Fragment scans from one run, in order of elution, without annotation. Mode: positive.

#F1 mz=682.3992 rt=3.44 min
353.189 = 38; 525.213 = 25; 581.278 = 102; 637.330 = 999; 654.337 = 50; 659.304 = 415; 677.304 = 30

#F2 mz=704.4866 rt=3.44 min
184.073 = 55; 353.187 = 34; 581.280 = 72; 637.341 = 492; 659.300 = 22; 682.366 = 999; 704.484 = 190

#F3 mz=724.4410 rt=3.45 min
88.076 = 5; 88.113 = 81; 184.074 = 15; 581.275 = 16; 637.309 = 15; 637.343 = 61; 659.281 = 9; 659.318 = 5; 682.375 = 130; 704.484 = 113; 724.436 = 999

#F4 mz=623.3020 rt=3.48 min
59.061 = 162; 59.073 = 25; 250.971 = 33; 284.291 = 172; 294.979 = 38; 335.072 = 27; 337.159 = 16; 340.313 = 47; 344.301 = 22; 361.359 = 352; 379.224 = 79; 379.243 = 23; 379.278 = 29; 379.367 = 157; 563.212 = 28; 578.494 = 28; 621.257 = 15; 623.299 = 999

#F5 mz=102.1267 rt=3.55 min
60.046 = 895; 60.083 = 268; 102.128 = 999

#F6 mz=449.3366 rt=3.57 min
59.062 = 999; 283.256 = 27; 301.139 = 38; 413.265 = 646; 416.374 = 64; 449.337 = 523

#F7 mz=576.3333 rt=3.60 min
119.085 = 404; 133.064 = 115; 135.079 = 40; 149.023 = 302; 167.033 = 73; 191.069 = 28; 235.146 = 35; 263.128 = 50; 279.157 = 79; 307.114 = 43; 391.285 = 720; 397.201 = 169; 411.180 = 79; 436.343 = 755; 517.332 = 30; 531.274 = 999; 559.469 = 95; 576.334 = 540

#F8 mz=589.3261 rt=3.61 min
59.063 = 334; 119.084 = 37; 173.105 = 34; 235.145 = 37; 263.128 = 98; 307.120 = 53; 391.281 = 185; 397.202 = 148; 436.343 = 278; 523.446 = 37; 531.273 = 999; 541.460 = 38; 559.458 = 46; 559.480 = 31; 576.332 = 769; 576.369 = 47; 576.421 = 141; 589.327 = 959

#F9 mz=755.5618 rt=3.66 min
126.021 = 77; 177.091 = 75; 337.254 = 71; 355.263 = 72; 365.133 = 50; 397.297 = 40; 413.274 = 26; 415.300 = 54; 462.267 = 275; 464.286 = 35; 480.278 = 999; 498.288 = 566; 616.175 = 31; 625.247 = 28; 702.419 = 45; 702.513 = 859; 738.534 = 342; 755.564 = 386

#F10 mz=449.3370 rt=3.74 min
59.062 = 357; 301.142 = 71; 381.300 = 75; 413.267 = 999; 449.339 = 207

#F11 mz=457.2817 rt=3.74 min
173.043 = 52; 191.053 = 24; 289.098 = 27; 323.230 = 23; 341.235 = 127; 345.161 = 113; 355.258 = 40; 359.249 = 133; 381.288 = 29; 381.304 = 23; 397.272 = 46; 397.293 = 66; 401.221 = 195; 413.267 = 999; 415.276 = 26; 415.305 = 33; 416.280 = 39; 449.342 = 453

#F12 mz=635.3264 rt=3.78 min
149.023 = 323; 167.033 = 78; 219.172 = 54; 241.194 = 49; 271.207 = 38; 279.114 = 48; 279.159 = 122; 279.174 = 26; 335.181 = 28; 361.096 = 42; 391.284 = 838; 436.343 = 970; 467.138 = 80; 523.198 = 213; 579.261 = 259; 618.477 = 34; 633.294 = 38; 635.326 = 999

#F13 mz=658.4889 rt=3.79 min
133.064 = 47; 177.091 = 434; 223.055 = 12; 271.208 = 11; 335.199 = 12; 361.097 = 11; 391.285 = 52; 436.343 = 38; 459.255 = 48; 467.145 = 55; 523.200 = 59; 579.264 = 104; 617.177 = 24; 635.188 = 19; 635.325 = 363; 635.394 = 16; 635.423 = 20; 658.489 = 999

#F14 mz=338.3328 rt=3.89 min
55.059 = 110; 88.118 = 140; 95.087 = 72; 101.062 = 149; 131.072 = 128; 133.100 = 43; 149.027 = 91; 207.177 = 160; 255.155 = 356; 319.187 = 199; 319.297 = 612; 319.305 = 128; 321.309 = 999; 338.335 = 478

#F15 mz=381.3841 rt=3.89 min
69.072 = 32; 163.147 = 17; 208.960 = 19; 214.954 = 19; 232.961 = 40; 232.992 = 40; 254.172 = 41; 303.305 = 68; 319.222 = 23; 319.298 = 411; 321.195 = 35; 321.311 = 70; 336.333 = 286; 338.333 = 251; 363.333 = 25; 364.281 = 74; 381.386 = 999

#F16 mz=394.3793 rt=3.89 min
59.061 = 999; 88.117 = 53; 149.023 = 164; 150.028 = 86; 151.029 = 46; 152.028 = 38; 168.040 = 33; 195.121 = 79; 208.964 = 54; 296.987 = 32; 319.308 = 34; 336.324 = 23; 338.268 = 81; 338.337 = 104; 381.298 = 168; 381.384 = 298; 381.396 = 95; 394.377 = 269

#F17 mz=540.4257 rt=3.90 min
184.072 = 73; 379.359 = 35; 421.373 = 49; 433.380 = 21; 449.348 = 27; 449.369 = 59; 467.379 = 60; 477.354 = 28; 495.362 = 25; 517.311 = 37; 517.351 = 332; 538.423 = 999; 538.513 = 24; 540.431 = 588

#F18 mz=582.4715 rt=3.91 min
88.076 = 27; 88.113 = 233; 184.073 = 251; 538.427 = 66; 540.430 = 108; 548.382 = 33; 548.397 = 67; 549.439 = 33; 553.414 = 289; 564.437 = 647; 564.485 = 93; 566.121 = 34; 566.385 = 33; 566.417 = 999; 566.483 = 25; 582.473 = 777

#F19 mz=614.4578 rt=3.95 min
133.063 = 56; 177.091 = 572; 184.073 = 60; 221.125 = 27; 414.267 = 86; 415.234 = 63; 419.357 = 29; 453.337 = 114; 461.368 = 77; 478.331 = 61; 478.368 = 61; 478.397 = 34; 496.249 = 38; 496.343 = 500; 496.374 = 430; 496.420 = 50; 597.370 = 26; 614.461 = 999

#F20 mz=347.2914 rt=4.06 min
157.015 = 34; 347.292 = 999

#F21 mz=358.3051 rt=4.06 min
152.064 = 22; 167.086 = 20; 228.110 = 14; 247.050 = 30; 256.958 = 29; 265.058 = 19; 274.976 = 42; 292.985 = 76; 305.075 = 24; 312.320 = 12; 313.328 = 101; 316.003 = 12; 317.159 = 16; 341.094 = 423; 347.293 = 282; 358.308 = 999

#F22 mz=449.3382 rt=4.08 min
59.062 = 999; 149.023 = 209; 150.027 = 83; 167.032 = 20; 280.163 = 21; 391.277 = 43; 392.290 = 237; 409.328 = 225; 449.336 = 473

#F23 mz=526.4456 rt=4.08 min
88.077 = 24; 88.113 = 895; 149.024 = 19; 167.033 = 20; 184.074 = 50; 327.200 = 33; 391.285 = 24; 392.288 = 153; 409.324 = 69; 409.342 = 29; 414.280 = 25; 449.282 = 19; 449.339 = 535; 449.369 = 28; 449.390 = 58; 526.447 = 999

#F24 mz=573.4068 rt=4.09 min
59.063 = 129; 133.101 = 38; 161.134 = 64; 184.073 = 44; 186.074 = 54; 327.188 = 29; 370.346 = 30; 392.287 = 73; 409.326 = 32; 413.271 = 56; 449.291 = 25; 449.337 = 171; 449.378 = 25; 449.387 = 42; 508.373 = 71; 526.377 = 271; 526.446 = 999; 573.414 = 370

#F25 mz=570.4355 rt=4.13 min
133.065 = 98; 177.091 = 826; 251.046 = 71; 363.163 = 53; 363.175 = 102; 371.211 = 143; 419.224 = 64; 419.248 = 77; 427.363 = 86; 444.383 = 180; 445.366 = 41; 462.390 = 224; 475.291 = 79; 475.305 = 139; 492.405 = 469; 493.397 = 43; 535.353 = 63; 570.434 = 999

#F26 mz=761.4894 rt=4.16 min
179.107 = 45; 184.074 = 60; 219.174 = 999; 326.339 = 35; 436.340 = 48; 525.476 = 42; 543.477 = 106; 561.489 = 195; 578.415 = 28; 578.496 = 26; 578.517 = 80; 688.393 = 41; 701.403 = 28; 744.461 = 76; 761.487 = 993

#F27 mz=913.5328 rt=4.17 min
163.111 = 41; 184.073 = 14; 219.174 = 223; 561.481 = 17; 566.219 = 43; 578.215 = 57; 578.503 = 13; 632.340 = 10; 634.279 = 38; 672.253 = 49; 728.319 = 38; 744.451 = 25; 744.470 = 21; 761.380 = 12; 761.485 = 259; 761.591 = 111; 784.373 = 25; 913.537 = 999

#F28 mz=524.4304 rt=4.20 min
104.108 = 44; 151.075 = 29; 153.054 = 72; 165.091 = 33; 184.073 = 507; 265.180 = 43; 279.195 = 33; 293.212 = 47; 307.228 = 51; 321.242 = 45; 335.257 = 35; 341.306 = 30; 391.322 = 52; 419.350 = 241; 461.365 = 150; 479.373 = 999; 506.362 = 193; 524.428 = 176

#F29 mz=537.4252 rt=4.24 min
59.062 = 285; 149.065 = 7; 299.075 = 8; 300.066 = 8; 375.279 = 32; 391.257 = 30; 417.286 = 34; 419.356 = 37; 435.295 = 16; 435.316 = 16; 450.380 = 10; 451.293 = 32; 451.313 = 45; 477.230 = 13; 493.322 = 7; 504.101 = 7; 519.354 = 10; 537.427 = 999

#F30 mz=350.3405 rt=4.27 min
69.072 = 13; 69.080 = 13; 86.095 = 43; 154.120 = 38; 350.339 = 999

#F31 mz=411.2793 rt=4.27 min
88.113 = 81; 149.021 = 29; 239.184 = 48; 287.902 = 106; 350.230 = 97; 350.341 = 999; 350.382 = 58; 351.255 = 44; 369.265 = 243; 387.280 = 205; 394.299 = 62; 411.275 = 79

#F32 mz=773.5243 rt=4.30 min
219.175 = 24; 750.442 = 209; 766.415 = 998; 773.520 = 999

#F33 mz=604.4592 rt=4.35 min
334.243 = 59; 397.367 = 32; 543.340 = 400; 545.352 = 64; 580.430 = 41; 586.446 = 90; 602.415 = 999; 602.490 = 20

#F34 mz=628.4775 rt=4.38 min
177.092 = 53; 184.073 = 68; 334.244 = 29; 352.251 = 23; 569.359 = 100; 588.441 = 78; 588.469 = 27; 606.450 = 999; 610.445 = 27; 611.430 = 35

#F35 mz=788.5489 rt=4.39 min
184.073 = 165; 306.280 = 12; 313.239 = 17; 398.291 = 6; 401.220 = 10; 416.310 = 8; 485.348 = 12; 513.346 = 9; 569.357 = 47; 606.451 = 80; 611.432 = 12; 628.313 = 8; 628.445 = 250; 726.389 = 6; 728.405 = 8; 770.529 = 26; 786.030 = 8; 788.544 = 999

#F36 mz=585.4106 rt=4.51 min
149.059 = 140; 177.053 = 58; 177.091 = 504; 178.094 = 189; 179.068 = 63; 195.065 = 207; 217.119 = 43; 338.341 = 39; 371.206 = 41; 383.331 = 275; 415.355 = 43; 419.353 = 245; 425.341 = 206; 442.322 = 66; 443.354 = 999; 443.380 = 55; 461.363 = 861; 585.415 = 999

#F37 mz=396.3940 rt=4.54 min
59.063 = 714; 338.340 = 66; 344.351 = 62; 359.184 = 57; 360.323 = 999; 376.305 = 67; 394.300 = 46; 396.396 = 115

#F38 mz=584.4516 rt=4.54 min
177.090 = 574; 334.244 = 313; 338.335 = 57; 338.349 = 111; 352.251 = 424; 360.324 = 585; 371.207 = 101; 396.394 = 134; 441.329 = 62; 523.445 = 124; 541.460 = 95; 558.437 = 81; 558.461 = 70; 559.350 = 89; 559.469 = 358; 576.459 = 395; 576.479 = 128; 584.454 = 999

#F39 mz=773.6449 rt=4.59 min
184.073 = 133; 391.282 = 25; 394.300 = 85; 435.406 = 35; 436.309 = 999; 436.407 = 33; 454.322 = 51; 496.366 = 36; 673.529 = 365; 773.644 = 510

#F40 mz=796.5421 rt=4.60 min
184.073 = 149; 394.300 = 18; 435.403 = 9; 436.311 = 139; 436.400 = 8; 454.318 = 7; 459.334 = 5; 496.367 = 19; 613.465 = 5; 673.532 = 9; 737.473 = 11; 773.484 = 6; 773.552 = 134; 773.646 = 108; 794.024 = 8; 796.549 = 999

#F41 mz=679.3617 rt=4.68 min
59.063 = 78; 509.187 = 14; 565.246 = 10; 621.312 = 116; 666.369 = 103; 677.208 = 6; 679.365 = 999

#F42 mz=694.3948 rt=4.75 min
223.052 = 306; 224.056 = 108; 271.206 = 91; 272.209 = 82; 279.115 = 241; 280.118 = 122; 335.178 = 85; 397.062 = 126; 453.122 = 468; 454.128 = 425; 509.186 = 702; 510.190 = 999; 565.248 = 90; 566.254 = 259; 579.535 = 85; 621.309 = 235; 622.314 = 714; 694.399 = 344

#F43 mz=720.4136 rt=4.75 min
100.112 = 47; 184.073 = 29; 279.115 = 13; 453.123 = 32; 454.122 = 22; 454.156 = 9; 509.188 = 80; 510.190 = 92; 565.254 = 23; 566.253 = 27; 570.247 = 8; 579.537 = 100; 621.313 = 171; 622.318 = 58; 694.401 = 284; 694.543 = 30; 718.094 = 8; 720.416 = 999

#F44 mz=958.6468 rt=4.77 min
509.187 = 75; 565.249 = 89; 621.312 = 999; 772.550 = 203; 958.645 = 440

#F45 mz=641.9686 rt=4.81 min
224.054 = 27; 281.121 = 26; 337.181 = 32; 455.131 = 27; 456.131 = 57; 457.134 = 25; 511.191 = 118; 512.194 = 197; 513.198 = 98; 567.267 = 24; 568.258 = 129; 569.259 = 111; 576.439 = 38; 594.448 = 292; 621.324 = 25; 623.318 = 37; 624.319 = 717; 625.323 = 999

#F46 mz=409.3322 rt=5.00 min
71.088 = 23; 149.023 = 999; 150.027 = 133; 167.033 = 116; 177.091 = 26; 191.070 = 28; 279.160 = 79; 391.286 = 219; 392.288 = 111; 409.332 = 112

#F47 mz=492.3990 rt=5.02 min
102.128 = 417; 149.025 = 42; 251.046 = 72; 289.288 = 100; 307.107 = 63; 307.121 = 48; 347.292 = 45; 363.170 = 144; 385.345 = 59; 399.365 = 51; 403.352 = 63; 417.370 = 108; 419.234 = 80; 427.358 = 106; 445.328 = 46; 445.367 = 999; 475.298 = 279; 492.404 = 246

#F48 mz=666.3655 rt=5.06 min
184.074 = 69; 223.054 = 18; 279.110 = 16; 433.154 = 21; 453.120 = 23; 509.186 = 67; 565.250 = 75; 590.453 = 15; 591.481 = 14; 608.465 = 309; 621.310 = 704; 666.370 = 999

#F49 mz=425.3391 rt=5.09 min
149.023 = 115; 153.054 = 25; 275.163 = 54; 301.144 = 98; 354.373 = 283; 376.351 = 29; 413.267 = 999; 419.318 = 71; 419.350 = 197; 419.374 = 41; 425.337 = 511

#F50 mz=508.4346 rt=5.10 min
174.147 = 51; 177.089 = 117; 325.313 = 301; 425.345 = 121; 427.356 = 121; 427.379 = 81; 428.361 = 50; 428.385 = 287; 445.360 = 401; 445.385 = 103; 446.369 = 102; 446.392 = 82; 458.422 = 723; 463.380 = 331; 463.427 = 105; 478.343 = 64; 478.392 = 773; 508.437 = 999

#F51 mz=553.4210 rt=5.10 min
59.063 = 792; 88.115 = 62; 428.387 = 46; 445.368 = 187; 458.410 = 373; 463.365 = 48; 478.388 = 242; 508.434 = 999; 508.455 = 150; 550.384 = 52; 550.488 = 624; 553.413 = 521

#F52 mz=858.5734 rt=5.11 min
59.062 = 57; 184.073 = 134; 553.419 = 34; 673.521 = 15; 717.553 = 441; 858.574 = 999

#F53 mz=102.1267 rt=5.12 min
60.047 = 999; 60.083 = 270; 102.128 = 980

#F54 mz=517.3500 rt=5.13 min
327.203 = 29; 371.342 = 44; 373.348 = 39; 375.327 = 66; 379.360 = 36; 383.328 = 77; 389.341 = 37; 391.362 = 73; 407.352 = 185; 417.339 = 65; 431.344 = 34; 435.348 = 150; 449.362 = 52; 485.361 = 670; 495.368 = 57; 512.394 = 176; 512.419 = 53; 517.351 = 999

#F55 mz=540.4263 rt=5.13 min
327.198 = 28; 335.323 = 35; 383.328 = 40; 391.354 = 25; 407.346 = 54; 417.342 = 47; 429.334 = 58; 435.345 = 107; 485.360 = 361; 512.387 = 49; 517.349 = 999; 540.427 = 257

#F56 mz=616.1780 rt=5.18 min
153.054 = 19; 177.089 = 18; 183.087 = 10; 233.165 = 13; 334.243 = 8; 366.312 = 8; 387.368 = 17; 416.214 = 9; 419.344 = 42; 429.370 = 79; 461.278 = 22; 461.397 = 191; 461.424 = 21; 498.147 = 10; 557.158 = 89; 557.180 = 52; 571.317 = 33; 616.176 = 999

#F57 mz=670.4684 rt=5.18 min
119.084 = 59; 239.238 = 40; 369.355 = 21; 385.294 = 153; 419.355 = 22; 461.406 = 51; 498.147 = 60; 501.352 = 95; 519.369 = 205; 557.165 = 206; 616.176 = 999; 616.464 = 157; 653.441 = 62; 653.473 = 67; 670.473 = 100

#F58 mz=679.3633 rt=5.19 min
59.062 = 115; 184.072 = 13; 373.347 = 9; 385.298 = 9; 501.356 = 10; 519.365 = 31; 557.162 = 11; 616.178 = 105; 619.182 = 13; 653.445 = 28; 653.480 = 24; 670.143 = 9; 670.467 = 51; 670.518 = 18; 670.551 = 17; 676.234 = 20; 677.177 = 10; 679.363 = 999

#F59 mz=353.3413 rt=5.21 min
69.076 = 817; 84.082 = 278; 127.087 = 999

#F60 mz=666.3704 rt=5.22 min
425.404 = 22; 509.184 = 40; 565.252 = 31; 571.374 = 414; 590.450 = 30; 608.465 = 324; 621.313 = 362; 630.447 = 999; 666.367 = 427

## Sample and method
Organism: Mus musculus
Time: 10 months
Treatment: maternal Mediterranean high-fat diet, no BPA
Material: plasma
Title: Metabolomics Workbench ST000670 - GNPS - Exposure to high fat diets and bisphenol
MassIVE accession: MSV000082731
